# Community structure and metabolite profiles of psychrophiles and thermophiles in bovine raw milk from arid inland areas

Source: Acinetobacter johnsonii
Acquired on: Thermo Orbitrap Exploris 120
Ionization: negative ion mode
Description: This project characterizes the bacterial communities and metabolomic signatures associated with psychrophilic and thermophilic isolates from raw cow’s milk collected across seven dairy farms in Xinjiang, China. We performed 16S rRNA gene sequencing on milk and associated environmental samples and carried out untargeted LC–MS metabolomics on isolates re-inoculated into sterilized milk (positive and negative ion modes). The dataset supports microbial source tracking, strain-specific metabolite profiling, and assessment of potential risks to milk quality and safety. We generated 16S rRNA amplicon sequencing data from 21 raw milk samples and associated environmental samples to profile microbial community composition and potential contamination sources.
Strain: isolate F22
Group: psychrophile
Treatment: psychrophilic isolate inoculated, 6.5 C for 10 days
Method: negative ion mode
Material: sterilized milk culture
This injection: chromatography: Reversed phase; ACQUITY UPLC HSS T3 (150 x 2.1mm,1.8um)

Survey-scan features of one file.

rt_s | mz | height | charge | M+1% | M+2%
93 | 101.025 | 1.1e5 | - | - | -
93 | 193.912 | 1.8e4 | - | - | -
93 | 227.130 | 1.3e4 | - | - | -
93 | 130.999 | 9.7e3 | - | - | -
94 | 101.025 | 1.0e5 | - | - | -
95 | 217.855 | 1.9e4 | - | - | -
95 | 376.858 | 1.0e4 | - | - | -
97 | 101.025 | 1.1e5 | - | - | -
97 | 173.056 | 1.2e4 | - | - | -
98 | 112.986 | 6.8e4 | - | - | -
99 | 122.025 | 4.5e4 | - | - | -
99 | 130.088 | 6.0e4 | - | - | -
99 | 315.895 | 1.7e4 | - | - | -
100 | 317.891 | 1.6e4 | - | - | -
100 | 129.056 | 1.0e5 | - | - | -
101 | 122.025 | 4.4e4 | 1 | 13 | -
101 | 242.874 | 6.3e4 | - | - | -
102 | 194.918 | 3.2e4 | - | - | -
102 | 117.929 | 1.4e5 | - | - | -
102 | 101.025 | 1.0e5 | - | - | -
103 | 274.891 | 2.1e4 | - | - | -
103 | 234.873 | 9.1e4 | - | - | -
103 | 273.892 | 8.7e4 | - | - | -
103 | 327.992 | 2.0e4 | - | - | -
103 | 195.915 | 1.1e4 | - | - | -
103 | 255.881 | 2.4e4 | - | - | -
103 | 509.960 | 1.0e4 | - | - | -
103 | 195.914 | 9.8e3 | - | - | -
103 | 443.970 | 9.6e3 | - | - | -
104 | 312.014 | 4.6e4 | 1 | 24 | 43
104 | 555.953 | 1.4e4 | - | - | -
104 | 173.056 | 1.3e4 | - | - | -
104 | 380.001 | 1.3e4 | - | - | -
104 | 181.007 | 1.3e4 | - | - | -
104 | 275.889 | 1.2e4 | - | - | -
104 | 425.995 | 1.8e4 | - | - | -
104 | 571.931 | 1.3e4 | - | - | -
104 | 297.959 | 9.7e3 | - | - | -
105 | 129.056 | 1.0e5 | - | - | -
105 | 441.972 | 2.2e4 | - | - | -
105 | 266.021 | 1.3e4 | - | - | -
105 | 351.871 | 1.0e4 | - | - | -
105 | 126.031 | 1.2e4 | - | - | -
105 | 241.871 | 1.3e4 | - | - | -
107 | 111.020 | 6.0e4 | - | - | -
107 | 118.933 | 1.4e4 | - | - | -
108 | 101.025 | 9.9e4 | - | - | -
111 | 195.915 | 1.0e4 | - | - | -
113 | 111.020 | 5.2e4 | - | - | -
114 | 173.056 | 1.2e4 | - | - | -
114 | 101.025 | 9.6e4 | - | - | -
115 | 322.942 | 2.1e4 | - | - | -
116 | 130.984 | 6.7e4 | - | - | -
117 | 126.031 | 1.3e4 | - | - | -
117 | 101.025 | 9.5e4 | - | - | -
118 | 122.025 | 4.6e4 | - | - | -
118 | 130.088 | 5.5e4 | 1 | 10 | -
119 | 130.984 | 6.2e4 | - | - | -
119 | 101.025 | 9.4e4 | - | - | -
119 | 132.982 | 1.2e4 | - | - | -
120 | 111.020 | 5.4e4 | - | - | -
120 | 429.002 | 1.4e4 | - | - | -
120 | 272.960 | 8.2e4 | - | - | -
121 | 386.940 | 2.4e4 | - | - | -
121 | 140.987 | 1.3e4 | - | - | -
122 | 195.913 | 1.2e4 | - | - | -
122 | 159.979 | 5.6e4 | - | - | -
123 | 101.025 | 9.2e4 | - | - | -
123 | 470.907 | 1.3e4 | - | - | -
123 | 160.983 | 1.0e4 | - | - | -
124 | 101.025 | 9.4e4 | - | - | -
125 | 273.961 | 2.4e4 | - | - | -
125 | 126.031 | 1.1e4 | - | - | -
125 | 600.870 | 9.6e3 | - | - | -
126 | 388.938 | 1.3e4 | - | - | -
127 | 558.961 | 1.3e4 | 1 | 36 | -
127 | 114.989 | 1.3e4 | - | - | -
128 | 130.984 | 6.7e4 | - | - | -
128 | 244.965 | 2.5e4 | - | - | -
129 | 160.977 | 7.1e4 | - | - | -
129 | 111.020 | 5.0e4 | - | - | -
131 | 126.031 | 1.1e4 | - | - | -
132 | 101.025 | 1.0e5 | - | - | -
133 | 122.025 | 4.3e4 | - | - | -
133 | 111.020 | 5.4e4 | - | - | -
135 | 274.957 | 2.7e4 | - | - | -
135 | 143.916 | 1.1e5 | - | - | -
137 | 387.942 | 1.1e4 | - | - | -
139 | 402.918 | 5.8e4 | - | - | -
140 | 101.025 | 9.5e4 | - | - | -
140 | 404.915 | 1.9e4 | - | - | -
141 | 131.985 | 1.1e4 | - | - | -
142 | 554.876 | 1.2e4 | - | - | -
143 | 403.919 | 2.1e4 | - | - | -
143 | 130.088 | 5.6e4 | - | - | -
144 | 195.915 | 1.0e4 | - | - | -
145 | 111.020 | 4.7e4 | - | - | -
149 | 101.025 | 9.7e4 | - | - | -
153 | 111.020 | 4.8e4 | - | - | -
154 | 140.987 | 1.4e4 | - | - | -
